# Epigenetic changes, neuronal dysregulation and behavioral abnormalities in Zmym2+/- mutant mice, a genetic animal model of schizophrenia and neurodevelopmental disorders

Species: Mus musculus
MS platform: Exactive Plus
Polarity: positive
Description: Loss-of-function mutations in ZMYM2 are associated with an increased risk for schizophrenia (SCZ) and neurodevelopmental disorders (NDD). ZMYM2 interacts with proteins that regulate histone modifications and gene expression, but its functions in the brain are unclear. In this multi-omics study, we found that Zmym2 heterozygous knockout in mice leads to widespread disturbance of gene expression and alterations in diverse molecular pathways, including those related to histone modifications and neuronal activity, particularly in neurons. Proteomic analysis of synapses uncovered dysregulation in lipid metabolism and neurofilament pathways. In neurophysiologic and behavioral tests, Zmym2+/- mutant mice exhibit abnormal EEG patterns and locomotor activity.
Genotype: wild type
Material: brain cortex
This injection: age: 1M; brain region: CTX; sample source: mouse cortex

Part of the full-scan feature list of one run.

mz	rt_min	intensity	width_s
421.225	4.69	1.1e5	3
236.083	4.69	8.3e4	2
236.062	4.69	8.2e4	6
270.280	4.70	1.1e5	3
528.300	4.70	2.4e5	3
358.332	4.70	1.8e5	4
329.269	4.70	1.0e5	4
399.272	4.71	9.9e4	3
316.285	4.71	4.3e5	5
524.275	4.71	1.8e5	4
331.261	4.71	1.5e5	3
546.258	4.71	1.1e5	3
339.290	4.72	1.6e5	6
309.240	4.72	1.4e5	6
269.248	4.73	2.7e5	6
273.258	4.73	1.6e5	3
317.288	4.73	9.5e4	4
440.374	4.73	1.1e5	4
555.294	4.73	7.6e4	4
314.269	4.73	1.0e5	3
298.274	4.73	7.6e4	3
328.321	4.74	5.2e5	3
350.303	4.74	3.6e5	3
410.213	4.74	2.4e5	3
393.222	4.74	9.4e4	3
439.342	4.74	8.8e4	9
243.232	4.74	8.4e4	3
283.311	4.75	2.6e5	3
456.369	4.75	1.6e5	24
310.310	4.75	1.6e5	3
307.261	4.75	1.2e5	5
267.268	4.75	1.0e5	4
387.206	4.75	7.6e4	3
229.216	4.75	2.5e5	3
362.211	4.77	1.4e5	3
686.440	4.77	8.6e4	3
520.341	4.77	4.5e5	3
393.254	4.77	1.5e5	3
379.238	4.78	7.3e5	3
283.263	4.78	4.2e5	5
250.086	4.78	3.0e5	3
384.194	4.78	1.7e5	4
265.253	4.78	1.5e5	5
323.256	4.79	2.1e5	4
384.260	4.79	1.7e5	6
389.216	4.79	7.8e4	5
253.215	4.79	1.3e5	4
342.337	4.79	9.6e4	3
395.278	4.80	1.1e5	3
764.516	4.80	7.6e4	3
340.285	4.80	1.9e5	4
331.150	4.80	1.2e5	3
720.490	4.80	1.1e5	3
381.300	4.80	9.7e4	7
736.521	4.80	9.3e4	6
518.322	4.81	4.0e5	3
275.087	4.81	2.6e5	3
692.495	4.81	1.5e5	6
676.464	4.81	1.4e5	3
370.369	4.81	9.4e4	4
402.322	4.81	9.1e4	6
313.177	4.81	8.2e4	3
367.285	4.81	7.5e4	6
648.469	4.81	2.1e5	7
632.438	4.81	2.1e5	4
688.521	4.81	1.1e5	4
360.347	4.81	9.0e4	3
600.469	4.81	3.3e5	4
292.285	4.81	1.2e5	3
275.258	4.82	5.9e5	3
644.495	4.82	2.3e5	3
411.311	4.82	1.3e5	7
558.380	4.82	1.3e5	3
540.427	4.82	1.1e5	38
457.401	4.82	1.1e5	3
467.280	4.82	1.1e5	3
530.348	4.82	1.0e5	3
574.375	4.82	9.6e4	3
291.196	4.82	8.3e4	3
516.390	4.82	7.3e5	7
384.311	4.82	7.2e5	7
336.311	4.82	7.1e5	3
556.442	4.82	6.3e5	3
337.201	4.82	5.9e5	3
363.311	4.82	4.8e5	3
560.417	4.82	4.7e5	6
604.443	4.82	3.8e5	6
544.384	4.82	3.5e5	3
523.246	4.82	3.5e5	3
588.411	4.82	3.2e5	3
584.396	4.82	2.4e5	3
454.293	4.82	1.4e5	3
554.288	4.82	1.3e5	3
649.472	4.82	1.2e5	4
385.295	4.82	9.7e4	6
319.285	4.83	6.6e5	3
402.395	4.83	3.9e5	3
335.256	4.83	1.7e5	12
355.285	4.83	1.5e5	7
351.180	4.83	1.2e5	3
